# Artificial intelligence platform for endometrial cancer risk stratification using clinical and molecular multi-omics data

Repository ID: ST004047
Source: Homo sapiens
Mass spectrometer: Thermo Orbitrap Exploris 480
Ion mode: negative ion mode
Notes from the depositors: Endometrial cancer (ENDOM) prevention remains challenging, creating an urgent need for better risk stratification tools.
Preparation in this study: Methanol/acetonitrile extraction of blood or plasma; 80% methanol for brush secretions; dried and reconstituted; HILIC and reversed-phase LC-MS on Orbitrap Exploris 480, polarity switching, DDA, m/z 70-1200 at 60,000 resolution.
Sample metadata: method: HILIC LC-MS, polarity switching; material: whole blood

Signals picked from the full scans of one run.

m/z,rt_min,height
100.934,10.85,2.1e6
162.960,10.85,8.8e5
188.939,10.85,5.6e5
383.987,10.85,5.5e5
310.935,10.85,5.0e5
285.989,10.86,3.0e6
125.929,10.86,1.1e6
220.945,10.86,1.0e6
286.916,10.86,9.2e5
345.999,10.86,4.8e5
204.971,10.87,1.7e6
347.003,10.87,1.1e6
300.005,10.88,1.1e6
344.998,10.92,2.8e6
241.999,10.92,5.2e5
76.970,10.93,7.2e6
341.999,10.93,1.5e6
326.909,10.94,5.5e5
172.998,10.94,4.9e5
100.934,10.95,2.4e6
461.965,10.95,6.2e5
101.061,10.99,7.9e5
125.929,11.00,1.2e6
76.970,11.01,7.8e6
80.917,11.02,1.2e6
73.029,11.02,9.0e5
95.980,11.03,1.1e6
228.932,11.03,8.5e5
125.929,11.08,1.3e6
130.944,11.08,7.6e5
80.917,11.10,1.3e6
76.970,11.11,8.7e6
119.017,11.13,5.2e6
73.029,11.13,1.0e6
101.061,11.17,8.3e5
80.917,11.18,1.3e6
125.929,11.19,1.3e6
95.980,11.19,1.3e6
80.917,11.27,1.3e6
95.980,11.27,1.1e6
73.029,11.34,1.1e6
125.929,11.35,1.4e6
100.934,11.40,3.3e6
87.009,11.40,7.0e5
80.917,11.41,1.3e6
101.061,11.41,9.1e5
118.927,11.45,5.8e5
76.970,11.47,8.1e6
130.944,11.52,9.3e5
101.061,11.52,7.8e5
87.009,11.62,7.9e5
125.929,11.63,1.7e6
101.061,11.63,8.6e5
130.944,11.64,9.4e5
80.917,11.70,1.3e6
95.980,11.70,9.6e5
87.009,11.70,7.8e5
117.929,11.71,2.1e6
101.061,11.74,7.7e5
87.009,11.78,7.0e5
130.944,11.82,9.3e5
80.917,11.83,1.6e6
78.919,11.83,1.4e6
114.934,11.83,1.0e6
72.009,11.87,5.5e5
87.009,11.88,8.0e5
130.944,11.89,9.5e5
141.017,11.93,6.4e6
101.061,11.98,9.1e5
